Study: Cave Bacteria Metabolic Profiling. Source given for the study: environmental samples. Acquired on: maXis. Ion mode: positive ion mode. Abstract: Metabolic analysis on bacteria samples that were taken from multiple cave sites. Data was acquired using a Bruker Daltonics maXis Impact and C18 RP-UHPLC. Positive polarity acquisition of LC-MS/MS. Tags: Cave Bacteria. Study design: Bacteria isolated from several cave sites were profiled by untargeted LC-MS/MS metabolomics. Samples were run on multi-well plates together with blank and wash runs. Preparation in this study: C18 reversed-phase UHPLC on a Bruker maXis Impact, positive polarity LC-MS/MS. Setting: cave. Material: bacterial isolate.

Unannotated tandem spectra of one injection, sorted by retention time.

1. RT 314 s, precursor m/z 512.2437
130.065|1.000, 131.068|0.115, 144.081|0.045, 174.091|0.071, 339.159|0.288, 340.161|0.058, 512.242|0.063

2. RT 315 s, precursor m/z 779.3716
86.098|0.049, 87.102|0.048, 120.084|0.061, 169.136|0.056, 171.070|0.048, 183.143|0.050, 184.107|0.049, 217.133|0.074, 226.114|0.169, 227.119|0.052, 230.116|0.059, 258.112|0.074, 280.144|0.591, 281.146|0.175, 282.151|0.071, 308.139|1.000, 309.141|0.216, 310.134|0.056, 326.092|0.055, 355.156|0.138, 357.169|0.057, 391.196|0.052, 472.238|0.125, 473.249|0.076, 573.061|0.050, 606.149|0.048, 615.981|0.052, 779.367|0.052

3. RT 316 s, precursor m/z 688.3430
106.053|0.134, 123.112|0.114, 183.151|0.582, 184.149|0.163, 199.107|0.123, 211.144|0.476, 212.141|0.165, 225.088|0.129, 229.149|0.165, 234.976|0.188, 250.093|0.118, 268.071|0.178, 271.130|0.114, 303.216|0.121, 326.209|0.265, 327.218|0.188, 331.075|0.141, 335.150|1.000, 336.155|0.227, 337.139|0.157, 363.140|0.644, 364.152|0.351, 364.981|0.129, 416.038|0.123, 460.193|0.147, 492.255|0.206, 527.473|0.118, 602.008|0.134

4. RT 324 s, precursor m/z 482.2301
143.069|0.067, 144.081|1.000, 145.085|0.128, 155.061|0.041, 221.095|0.069, 338.153|0.067, 339.158|0.296, 340.163|0.076, 482.232|0.076

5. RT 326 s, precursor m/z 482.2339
117.070|0.044, 143.072|0.052, 144.080|1.000, 145.084|0.112, 221.093|0.104, 222.099|0.041, 339.158|0.354, 340.163|0.105, 482.235|0.098

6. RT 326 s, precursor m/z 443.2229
103.053|0.200, 105.067|0.224, 130.067|0.115, 130.103|0.130, 131.087|0.120, 144.079|0.200, 160.075|0.134, 160.998|0.125, 181.104|0.123, 195.088|0.156, 197.089|0.125, 207.021|0.123, 220.114|0.262, 222.095|0.189, 226.112|0.122, 235.086|0.134, 260.164|0.118, 265.050|0.120, 271.097|0.116, 305.118|0.161, 340.157|0.165, 352.169|0.177, 359.231|0.118, 363.147|0.127, 366.669|0.127, 372.147|0.116, 421.072|0.135, 443.221|1.000

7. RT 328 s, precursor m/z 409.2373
63.986|0.092, 82.077|0.080, 110.072|0.075, 111.075|0.102, 115.006|0.075, 155.086|0.080, 156.985|0.074, 167.060|0.088, 180.011|0.077, 181.084|0.131, 185.071|0.139, 195.052|0.090, 198.076|0.084, 210.101|0.081, 212.085|0.076, 238.788|0.076, 239.080|0.077, 248.119|0.143, 251.110|0.086, 257.168|0.075, 266.126|1.000, 267.125|0.189, 280.013|0.082, 295.160|0.093, 333.975|0.081, 339.159|0.188, 351.956|0.074, 409.236|0.115

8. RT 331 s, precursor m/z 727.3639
81.057|0.088, 116.073|0.142, 183.148|0.371, 184.150|0.281, 211.067|0.087, 211.143|0.676, 212.146|0.106, 229.159|0.142, 230.164|0.138, 261.085|0.094, 306.092|0.092, 307.082|0.122, 326.205|0.488, 327.208|0.164, 374.159|1.000, 375.163|0.342, 378.942|0.104, 394.037|0.097, 401.128|0.089, 402.154|0.728, 403.159|0.124, 405.035|0.101, 438.157|0.091, 439.132|0.097, 500.217|0.119, 530.064|0.111, 549.218|0.089, 591.295|0.098

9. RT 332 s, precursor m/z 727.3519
110.072|0.058, 116.067|0.065, 167.092|0.068, 183.148|0.305, 183.182|0.074, 186.123|0.055, 211.145|0.381, 229.154|0.132, 230.114|0.055, 278.783|0.060, 283.014|0.065, 307.083|0.205, 326.209|0.153, 327.208|0.110, 370.156|0.058, 374.160|1.000, 375.165|0.252, 376.162|0.068, 402.155|0.300, 403.152|0.129, 404.176|0.124, 421.448|0.057, 499.214|0.094, 521.260|0.057, 523.058|0.059, 547.249|0.056, 612.283|0.063, 700.303|0.057

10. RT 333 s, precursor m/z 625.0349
393.971|0.065, 475.992|0.042, 477.988|0.075, 540.005|0.164, 541.006|0.048, 558.017|0.055, 622.028|1.000, 623.031|0.340

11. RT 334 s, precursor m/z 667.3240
84.079|0.070, 86.092|0.065, 158.989|0.063, 169.046|0.061, 213.066|0.109, 215.101|0.083, 226.125|0.062, 259.091|0.063, 264.112|1.000, 265.117|0.142, 292.109|0.793, 293.112|0.059, 316.985|0.061, 347.058|0.060, 363.138|0.063, 391.984|0.061, 395.965|0.061, 434.209|0.073, 440.228|0.058, 474.455|0.063, 476.036|0.060, 477.219|0.059, 494.178|0.059, 619.029|0.063, 622.027|0.352, 623.037|0.082, 623.354|0.059, 649.068|0.074

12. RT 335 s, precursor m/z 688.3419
116.070|0.161, 183.149|0.645, 184.154|0.072, 211.143|0.513, 212.146|0.063, 229.154|0.056, 250.062|0.072, 268.072|0.230, 269.071|0.058, 279.090|0.040, 326.206|0.222, 335.150|1.000, 336.151|0.135, 363.144|0.524, 364.146|0.102, 460.200|0.142

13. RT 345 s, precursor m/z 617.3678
81.072|0.214, 86.096|0.295, 130.063|0.374, 141.103|0.279, 144.081|0.448, 158.096|0.248, 159.093|0.329, 168.081|0.213, 170.097|0.288, 184.113|0.256, 252.174|1.000, 253.183|0.190, 266.190|0.893, 268.204|0.486, 272.177|0.385, 278.187|0.643, 279.195|0.296, 323.208|0.231, 351.130|0.264, 363.133|0.236, 368.164|0.244, 393.974|0.169, 408.299|0.519, 477.989|0.335, 487.253|0.372, 504.280|0.170, 540.005|0.890, 558.020|0.276

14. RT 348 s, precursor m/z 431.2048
105.066|0.111, 111.069|0.073, 119.086|0.077, 121.105|0.098, 129.053|0.078, 133.066|1.000, 151.074|0.091, 153.104|0.075, 185.059|0.075, 199.054|0.086, 210.865|0.078, 217.128|0.112, 220.088|0.091, 237.098|0.081, 238.094|0.121, 253.065|0.113, 253.101|0.078, 284.182|0.075, 291.161|0.076, 301.146|0.107, 309.205|0.082, 329.186|0.077, 331.249|0.085, 344.168|0.078, 349.053|0.088, 353.134|0.081, 383.090|0.088, 429.311|0.085

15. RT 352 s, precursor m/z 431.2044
79.056|0.070, 83.054|0.063, 84.077|0.057, 99.044|0.056, 103.055|0.084, 104.056|0.055, 105.068|0.212, 106.076|0.060, 107.087|0.094, 111.042|0.066, 111.061|0.058, 119.087|0.151, 129.053|0.092, 133.064|1.000, 134.066|0.169, 135.081|0.097, 136.118|0.056, 174.084|0.065, 185.062|0.067, 205.087|0.057, 223.163|0.095, 243.073|0.062, 281.145|0.059, 317.003|0.065, 320.043|0.066, 327.314|0.056, 333.086|0.058, 353.162|0.056

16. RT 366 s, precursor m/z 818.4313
86.094|0.217, 123.114|0.193, 130.064|0.276, 135.114|0.203, 158.097|0.220, 159.092|0.203, 177.131|0.184, 184.060|0.217, 230.112|0.225, 252.173|0.369, 266.190|0.500, 278.189|1.000, 279.194|0.307, 295.214|0.350, 297.143|0.410, 298.152|0.331, 315.152|0.258, 351.135|0.186, 352.142|0.381, 361.040|0.198, 363.134|0.316, 380.165|0.195, 408.298|0.208, 487.255|0.705, 488.263|0.326, 504.284|0.449, 505.278|0.207, 609.365|0.273

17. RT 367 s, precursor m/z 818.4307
86.101|0.344, 130.063|0.523, 135.118|0.353, 144.082|0.417, 156.075|0.213, 159.089|0.284, 168.085|0.248, 170.097|0.240, 171.094|0.235, 177.123|0.255, 230.120|0.228, 252.174|0.481, 266.191|1.000, 267.197|0.228, 269.156|0.404, 278.190|0.832, 279.192|0.295, 295.214|0.499, 297.145|0.510, 306.196|0.375, 315.157|0.299, 351.127|0.279, 358.193|0.313, 363.127|0.250, 487.259|0.694, 504.286|0.756, 505.294|0.248, 609.360|0.355

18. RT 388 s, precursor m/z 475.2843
137.131|0.108, 140.064|0.109, 158.094|0.147, 164.008|0.114, 170.097|0.139, 177.036|0.097, 179.203|0.096, 183.061|0.103, 184.110|0.285, 196.109|0.108, 196.131|0.111, 198.838|0.102, 222.103|0.607, 234.098|0.097, 244.178|0.111, 252.168|0.507, 254.174|0.108, 260.902|0.103, 306.064|0.097, 338.155|0.108, 339.160|1.000, 340.168|0.270, 340.227|0.130, 351.108|0.099, 351.164|0.664, 352.165|0.219, 353.191|0.111, 357.150|0.154

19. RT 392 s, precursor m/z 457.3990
97.100|0.352, 113.081|0.154, 115.076|0.185, 116.071|0.206, 119.083|0.154, 123.116|0.141, 158.108|0.144, 168.150|0.180, 174.898|0.144, 179.121|0.152, 229.156|0.162, 231.122|0.157, 255.069|0.141, 263.125|0.157, 279.092|0.139, 297.802|0.170, 300.891|0.180, 317.999|0.159, 323.209|0.149, 326.879|0.146, 333.173|0.175, 335.130|0.182, 357.161|0.162, 380.313|0.452, 398.322|0.231, 399.108|0.141, 413.407|0.157, 457.398|1.000

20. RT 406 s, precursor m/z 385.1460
74.976|0.049, 98.005|0.051, 117.053|0.054, 133.065|0.051, 154.059|0.053, 162.948|0.045, 167.059|0.076, 174.050|0.045, 174.089|0.043, 179.066|0.066, 180.067|0.046, 193.076|0.152, 195.090|0.067, 212.052|0.045, 214.041|0.045, 218.073|0.044, 220.087|0.338, 234.101|0.145, 235.109|0.077, 236.110|0.045, 241.068|0.051, 250.093|0.055, 268.090|1.000, 269.093|0.146, 270.091|0.112, 290.141|0.051, 309.181|0.049, 385.147|0.185

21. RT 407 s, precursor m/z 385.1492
95.093|0.102, 100.021|0.084, 133.066|0.179, 136.934|0.075, 155.066|0.087, 156.062|0.077, 167.087|0.125, 179.056|0.139, 190.060|0.077, 193.076|0.091, 193.109|0.083, 195.036|0.075, 195.086|0.103, 220.086|0.596, 221.090|0.192, 227.075|0.087, 234.095|0.104, 235.107|0.132, 241.975|0.081, 251.977|0.091, 253.067|0.109, 258.106|0.075, 268.089|1.000, 268.149|0.111, 271.031|0.074, 271.939|0.076, 295.174|0.080, 325.210|0.081

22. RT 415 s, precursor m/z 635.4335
120.066|0.040, 133.054|0.035, 168.135|0.031, 184.068|0.033, 196.928|0.034, 197.107|0.035, 199.003|0.037, 211.033|0.050, 211.177|0.032, 249.129|0.032, 282.840|0.032, 337.230|0.030, 345.172|0.034, 350.228|0.035, 359.021|0.031, 365.129|0.104, 366.138|0.048, 367.015|0.032, 372.186|0.030, 388.173|0.032, 430.333|0.035, 444.149|0.034, 449.818|0.042, 475.651|0.035, 541.244|0.034, 613.306|0.031, 622.699|0.030, 635.435|1.000

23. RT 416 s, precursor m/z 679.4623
133.077|0.082, 147.082|0.080, 156.132|0.092, 184.886|0.089, 185.899|0.093, 196.870|0.085, 215.074|0.090, 233.112|0.093, 240.018|0.085, 274.877|0.097, 276.286|0.089, 287.186|0.083, 330.996|0.080, 337.096|0.087, 339.732|0.092, 343.214|0.083, 355.167|0.083, 359.058|0.090, 365.132|0.120, 385.288|0.103, 399.955|0.085, 423.200|0.082, 439.353|0.090, 518.237|0.096, 525.913|0.089, 670.435|0.082, 673.295|0.086, 679.460|1.000

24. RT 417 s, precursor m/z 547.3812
95.087|0.018, 102.061|0.027, 164.933|0.018, 165.879|0.017, 197.920|0.018, 199.138|0.016, 222.154|0.022, 223.142|0.017, 233.130|0.017, 244.840|0.021, 246.164|0.018, 273.968|0.020, 274.970|0.019, 286.062|0.018, 293.976|0.019, 299.269|0.016, 310.990|0.021, 322.862|0.018, 327.242|0.017, 352.128|0.018, 359.182|0.025, 365.148|0.019, 387.746|0.019, 432.199|0.017, 446.472|0.019, 453.125|0.018, 463.102|0.018, 547.379|1.000

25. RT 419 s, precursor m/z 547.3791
81.039|0.024, 116.066|0.019, 137.054|0.018, 177.020|0.018, 180.125|0.017, 180.977|0.018, 190.976|0.021, 200.103|0.018, 224.084|0.017, 246.026|0.022, 263.164|0.017, 277.089|0.019, 291.161|0.023, 309.118|0.019, 312.148|0.022, 315.174|0.021, 323.237|0.016, 328.108|0.017, 340.204|0.017, 344.168|0.021, 347.110|0.022, 370.133|0.019, 390.207|0.020, 468.795|0.018, 478.994|0.017, 499.024|0.017, 542.951|0.020, 547.379|1.000

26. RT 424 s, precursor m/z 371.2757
97.067|0.074, 109.105|0.084, 111.113|0.056, 119.092|0.072, 121.098|0.060, 129.074|0.059, 133.036|0.052, 158.964|0.054, 162.910|0.056, 165.117|0.052, 189.001|0.062, 189.967|0.053, 195.089|0.081, 203.056|0.055, 227.178|0.056, 259.139|0.052, 266.279|0.052, 273.071|0.067, 283.263|0.058, 285.142|0.068, 301.094|0.053, 310.070|0.056, 328.228|0.124, 332.201|0.055, 338.155|0.058, 353.233|0.054, 369.285|0.065, 371.275|1.000

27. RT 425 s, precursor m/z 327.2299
95.035|0.135, 119.088|0.109, 129.072|0.104, 135.035|0.119, 138.132|0.114, 142.960|0.089, 171.039|0.120, 177.168|0.096, 187.128|0.091, 197.157|0.084, 200.901|0.086, 207.974|0.093, 232.851|0.088, 235.031|0.101, 254.149|0.083, 254.907|0.099, 261.230|0.089, 263.045|0.088, 269.148|0.097, 270.080|0.104, 272.155|0.102, 275.154|0.097, 276.148|0.084, 276.174|0.093, 309.202|0.083, 325.218|0.391, 325.314|0.094, 327.229|1.000

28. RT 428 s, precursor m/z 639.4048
133.086|0.039, 161.925|0.029, 166.059|0.039, 181.990|0.026, 210.115|0.028, 235.195|0.027, 246.104|0.026, 269.179|0.030, 271.087|0.029, 280.062|0.026, 287.139|0.031, 289.245|0.031, 301.138|0.041, 302.142|0.032, 315.191|0.031, 316.084|0.028, 330.934|0.028, 359.204|0.030, 361.193|0.037, 363.793|0.027, 365.134|0.055, 385.276|0.035, 442.299|0.027, 447.523|0.028, 483.250|0.029, 493.295|0.031, 530.275|0.034, 639.406|1.000

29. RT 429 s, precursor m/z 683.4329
191.141|0.051, 199.110|0.046, 204.066|0.068, 239.963|0.047, 242.850|0.047, 249.041|0.048, 284.947|0.055, 285.128|0.049, 285.729|0.063, 287.139|0.059, 297.172|0.065, 301.140|0.083, 302.139|0.089, 321.147|0.048, 345.808|0.046, 346.240|0.055, 370.768|0.056, 375.121|0.067, 381.182|0.055, 385.169|0.053, 479.495|0.058, 497.223|0.051, 508.845|0.063, 625.187|0.059, 661.371|0.046, 663.443|0.058, 665.175|0.056, 683.430|1.000

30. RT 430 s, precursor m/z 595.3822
132.996|0.027, 145.102|0.029, 148.137|0.025, 149.016|0.028, 167.033|0.028, 173.133|0.029, 174.036|0.032, 177.113|0.027, 183.101|0.031, 185.076|0.027, 243.113|0.034, 274.222|0.027, 301.136|0.101, 302.139|0.030, 313.208|0.035, 317.010|0.026, 317.120|0.035, 317.205|0.046, 323.112|0.027, 359.213|0.026, 373.064|0.027, 380.267|0.028, 385.181|0.043, 509.273|0.032, 544.184|0.028, 554.148|0.029, 575.395|0.026, 595.382|1.000

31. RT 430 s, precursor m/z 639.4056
86.098|0.050, 127.170|0.046, 127.992|0.040, 169.134|0.055, 177.051|0.048, 183.112|0.038, 191.023|0.039, 233.119|0.037, 234.020|0.037, 234.096|0.045, 239.178|0.044, 245.132|0.040, 247.028|0.044, 253.158|0.038, 294.044|0.043, 301.144|0.073, 302.144|0.065, 303.146|0.043, 323.248|0.038, 335.126|0.045, 363.259|0.039, 364.009|0.055, 365.171|0.041, 397.739|0.037, 490.654|0.051, 617.363|0.038, 631.315|0.038, 639.409|1.000

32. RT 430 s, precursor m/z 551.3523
111.037|0.030, 127.040|0.026, 142.063|0.026, 149.024|0.027, 156.078|0.025, 173.005|0.025, 183.148|0.037, 184.897|0.031, 200.102|0.049, 201.019|0.027, 203.107|0.032, 216.069|0.032, 218.081|0.026, 227.123|0.025, 233.112|0.029, 244.125|0.028, 272.260|0.025, 301.134|0.028, 309.188|0.028, 313.213|0.026, 315.183|0.032, 327.226|0.031, 401.144|0.030, 413.160|0.027, 425.204|0.047, 465.248|0.060, 478.951|0.029, 551.356|1.000

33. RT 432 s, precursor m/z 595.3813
84.081|0.040, 139.077|0.040, 140.080|0.049, 152.058|0.043, 200.104|0.040, 214.119|0.043, 234.979|0.046, 259.145|0.042, 270.943|0.041, 285.128|0.038, 301.125|0.080, 311.096|0.038, 315.186|0.040, 315.237|0.050, 316.147|0.044, 322.876|0.038, 327.220|0.066, 341.199|0.042, 343.199|0.043, 354.055|0.042, 355.110|0.042, 385.174|0.059, 398.842|0.041, 405.115|0.038, 426.330|0.042, 469.251|0.039, 527.637|0.054, 595.382|1.000

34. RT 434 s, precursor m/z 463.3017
94.905|0.051, 111.092|0.053, 129.105|0.038, 130.101|0.036, 149.027|0.042, 164.913|0.042, 186.083|0.101, 188.068|0.040, 199.090|0.037, 215.086|0.044, 227.120|0.039, 239.083|0.036, 242.002|0.036, 277.812|0.039, 290.060|0.035, 306.092|0.039, 317.821|0.063, 323.249|0.041, 337.148|0.057, 345.233|0.040, 347.996|0.040, 358.234|0.043, 378.192|0.038, 390.357|0.039, 412.022|0.050, 441.910|0.048, 461.306|0.039, 463.301|1.000

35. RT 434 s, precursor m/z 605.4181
163.014|0.059, 212.100|0.063, 233.122|0.058, 254.101|0.056, 293.258|0.059, 295.129|0.060, 297.250|0.069, 301.144|0.143, 302.009|0.060, 302.142|0.194, 303.153|0.056, 306.095|0.070, 317.198|0.060, 323.198|0.061, 324.156|0.056, 325.221|0.112, 327.227|0.361, 328.232|0.170, 334.767|0.056, 338.780|0.057, 345.224|0.066, 441.267|0.064, 442.153|0.057, 530.175|0.058, 531.099|0.060, 558.217|0.056, 578.967|0.070, 605.420|1.000

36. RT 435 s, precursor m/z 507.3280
133.056|0.050, 164.917|0.043, 171.031|0.037, 171.068|0.046, 183.142|0.045, 185.130|0.041, 186.115|0.044, 196.978|0.036, 200.102|0.045, 211.145|0.085, 214.128|0.042, 225.040|0.037, 245.111|0.047, 256.814|0.041, 304.120|0.036, 305.101|0.037, 337.190|0.041, 341.202|0.038, 341.963|0.039, 346.181|0.041, 365.201|0.043, 381.163|0.041, 391.426|0.041, 397.224|0.040, 421.206|0.039, 433.212|0.039, 435.216|0.048, 507.328|1.000

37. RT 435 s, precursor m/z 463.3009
98.106|0.071, 109.096|0.060, 115.083|0.060, 133.070|0.067, 136.088|0.108, 156.085|0.055, 157.082|0.088, 164.923|0.074, 176.069|0.055, 184.095|0.063, 205.160|0.074, 240.098|0.068, 244.125|0.062, 273.945|0.065, 275.141|0.063, 302.137|0.057, 303.967|0.058, 305.143|0.068, 327.233|0.065, 329.698|0.090, 331.759|0.063, 377.184|0.168, 377.234|0.060, 413.156|0.080, 421.023|0.062, 433.071|0.065, 451.746|0.065, 463.300|1.000

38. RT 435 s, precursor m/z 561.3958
128.134|0.115, 130.049|0.088, 133.086|0.105, 186.987|0.089, 188.065|0.073, 225.055|0.078, 242.847|0.074, 259.097|0.078, 263.140|0.090, 270.136|0.097, 276.114|0.102, 277.214|0.147, 280.155|0.085, 287.078|0.074, 291.239|0.094, 307.143|0.074, 309.083|0.088, 321.170|0.081, 326.828|0.078, 360.189|0.091, 393.189|0.076, 397.157|0.077, 402.176|0.099, 419.129|0.077, 419.251|0.080, 422.285|0.080, 559.316|0.076, 561.394|1.000

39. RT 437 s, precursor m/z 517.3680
125.090|0.050, 135.084|0.051, 155.006|0.048, 168.132|0.046, 175.113|0.046, 177.055|0.046, 183.074|0.054, 184.889|0.043, 184.973|0.046, 187.049|0.056, 190.041|0.052, 238.972|0.058, 240.058|0.052, 263.206|0.049, 282.997|0.045, 323.044|0.053, 323.258|0.059, 345.091|0.050, 345.229|0.059, 347.236|0.043, 360.329|0.046, 414.984|0.056, 415.130|0.048, 431.786|0.060, 443.186|0.046, 449.177|0.048, 481.756|0.053, 517.367|1.000

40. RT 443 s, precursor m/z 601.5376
115.081|0.125, 125.094|0.188, 128.959|0.129, 135.118|0.117, 137.135|0.117, 139.112|0.119, 149.129|0.162, 153.126|0.243, 163.146|0.206, 181.197|0.122, 195.173|0.217, 265.251|0.455, 266.252|0.124, 283.264|0.254, 284.266|0.122, 285.277|0.190, 299.261|0.370, 300.257|0.256, 301.138|1.000, 302.142|0.141, 305.249|0.183, 321.240|0.366, 323.201|0.119, 323.246|0.124, 325.211|0.137, 327.228|0.907, 328.224|0.251, 345.235|0.193

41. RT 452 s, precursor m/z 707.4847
86.099|0.066, 109.046|0.063, 118.094|0.057, 119.085|0.074, 121.107|0.055, 134.111|0.065, 162.902|0.052, 183.143|0.059, 276.019|0.055, 294.201|0.056, 306.913|0.063, 313.206|0.054, 327.223|0.124, 335.015|0.056, 357.166|0.058, 377.230|0.050, 393.280|0.052, 395.202|0.054, 397.220|0.053, 405.307|0.051, 412.151|0.058, 421.325|0.063, 436.059|0.056, 443.253|0.049, 623.146|0.073, 629.354|0.051, 703.537|0.052, 707.489|1.000

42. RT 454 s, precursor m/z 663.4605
141.145|0.082, 142.047|0.046, 181.031|0.052, 184.886|0.068, 213.088|0.060, 221.142|0.052, 244.128|0.048, 301.208|0.049, 321.233|0.060, 327.229|0.208, 334.662|0.050, 338.180|0.052, 355.204|0.047, 360.223|0.047, 361.167|0.048, 367.229|0.050, 378.219|0.055, 395.155|0.049, 398.064|0.058, 430.399|0.060, 459.267|0.052, 461.191|0.052, 586.144|0.049, 615.454|0.048, 619.148|0.048, 622.020|0.099, 631.794|0.048, 663.468|1.000

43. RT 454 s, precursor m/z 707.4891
124.087|0.090, 184.884|0.078, 207.004|0.110, 230.117|0.076, 236.994|0.088, 277.212|0.090, 286.826|0.082, 291.225|0.078, 295.167|0.076, 309.181|0.091, 321.132|0.076, 321.230|0.096, 326.677|0.097, 327.230|0.122, 343.236|0.104, 345.242|0.085, 346.236|0.087, 368.960|0.094, 381.178|0.096, 382.137|0.109, 404.151|0.093, 413.132|0.093, 443.148|0.155, 505.680|0.107, 560.761|0.087, 586.072|0.085, 588.081|0.079, 707.491|1.000

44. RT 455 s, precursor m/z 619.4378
125.990|0.046, 167.998|0.042, 247.928|0.042, 287.945|0.085, 289.942|0.091, 290.922|0.074, 291.940|0.066, 311.946|0.044, 327.229|0.046, 331.950|0.120, 333.948|0.051, 351.960|0.106, 352.943|0.052, 353.949|0.084, 373.960|0.059, 393.969|0.177, 413.976|0.206, 415.971|0.121, 455.986|0.284, 457.975|0.067, 475.993|0.234, 477.989|0.355, 478.982|0.050, 540.006|1.000, 540.999|0.081, 558.015|0.288, 559.025|0.049, 619.438|0.328

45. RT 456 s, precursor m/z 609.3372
109.104|0.087, 131.076|0.076, 148.121|0.067, 155.115|0.101, 161.086|0.071, 182.902|0.079, 188.029|0.071, 219.169|0.073, 244.840|0.074, 309.240|0.073, 311.246|0.073, 313.216|0.071, 321.251|0.069, 322.255|0.089, 327.230|0.470, 328.234|0.150, 329.208|0.084, 330.172|0.091, 343.224|0.067, 364.188|0.077, 365.790|0.074, 433.340|0.067, 467.363|0.070, 491.350|0.072, 499.029|0.086, 505.144|0.066, 559.345|0.066, 609.333|1.000

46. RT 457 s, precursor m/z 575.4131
87.041|0.030, 162.904|0.033, 166.066|0.029, 205.121|0.030, 206.912|0.038, 211.143|0.030, 224.126|0.028, 225.115|0.028, 233.136|0.030, 242.083|0.040, 269.206|0.032, 283.271|0.031, 286.929|0.030, 301.144|0.028, 304.994|0.032, 315.183|0.030, 323.193|0.049, 326.211|0.029, 396.147|0.029, 411.211|0.035, 452.448|0.032, 452.884|0.032, 508.406|0.030, 512.079|0.031, 540.347|0.047, 563.216|0.034, 572.029|0.032, 575.413|1.000

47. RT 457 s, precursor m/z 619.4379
125.991|0.048, 267.943|0.046, 274.929|0.045, 287.952|0.081, 289.942|0.082, 290.924|0.090, 291.935|0.063, 311.947|0.050, 329.957|0.059, 331.952|0.139, 351.962|0.065, 352.945|0.095, 353.959|0.083, 371.963|0.051, 373.963|0.064, 391.971|0.051, 393.970|0.261, 413.977|0.137, 415.968|0.102, 455.987|0.218, 457.978|0.064, 475.993|0.215, 477.988|0.409, 478.975|0.044, 540.005|1.000, 541.004|0.066, 558.015|0.314, 619.436|0.227

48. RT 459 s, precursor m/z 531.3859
80.952|0.039, 97.096|0.031, 133.109|0.039, 155.086|0.027, 156.080|0.032, 166.123|0.040, 173.086|0.035, 215.956|0.035, 229.156|0.029, 229.198|0.033, 243.210|0.027, 244.147|0.031, 249.170|0.033, 250.111|0.030, 269.160|0.028, 277.236|0.032, 284.806|0.028, 301.218|0.029, 303.846|0.028, 320.823|0.029, 327.221|0.029, 360.099|0.031, 362.888|0.027, 363.195|0.033, 376.169|0.028, 385.245|0.028, 400.682|0.028, 531.384|1.000

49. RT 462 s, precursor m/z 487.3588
121.070|0.037, 123.117|0.030, 130.060|0.038, 162.906|0.038, 164.913|0.031, 178.050|0.028, 184.891|0.028, 199.068|0.028, 214.087|0.034, 219.060|0.038, 235.214|0.029, 239.095|0.028, 253.161|0.033, 277.894|0.043, 291.236|0.028, 293.200|0.034, 305.165|0.029, 343.225|0.046, 347.080|0.029, 349.239|0.034, 373.310|0.032, 378.784|0.030, 414.110|0.030, 416.083|0.033, 423.311|0.029, 436.977|0.037, 449.068|0.032, 487.359|1.000

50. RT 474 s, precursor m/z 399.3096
115.965|0.096, 117.964|0.172, 121.096|0.088, 126.059|0.105, 126.964|0.091, 136.070|0.082, 148.041|0.094, 163.156|0.081, 170.971|0.094, 175.071|0.091, 182.913|0.104, 189.056|0.079, 190.908|0.093, 191.111|0.081, 209.137|0.082, 229.123|0.090, 267.938|0.079, 269.219|0.077, 308.144|0.084, 315.271|0.085, 317.998|0.094, 332.948|0.093, 339.157|0.085, 351.229|0.099, 351.285|0.107, 353.221|0.098, 379.322|0.093, 399.310|1.000

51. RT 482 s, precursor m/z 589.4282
107.050|0.069, 122.065|0.077, 123.079|0.061, 143.086|0.073, 177.114|0.068, 181.090|0.087, 184.886|0.091, 201.154|0.061, 204.052|0.059, 252.883|0.069, 287.088|0.087, 288.248|0.062, 289.117|0.066, 301.138|0.100, 315.176|0.075, 321.247|0.085, 322.227|0.067, 334.211|0.081, 339.175|0.060, 351.253|0.168, 352.277|0.065, 425.178|0.064, 433.262|0.080, 516.325|0.064, 540.029|0.079, 559.030|0.064, 559.068|0.080, 589.427|1.000
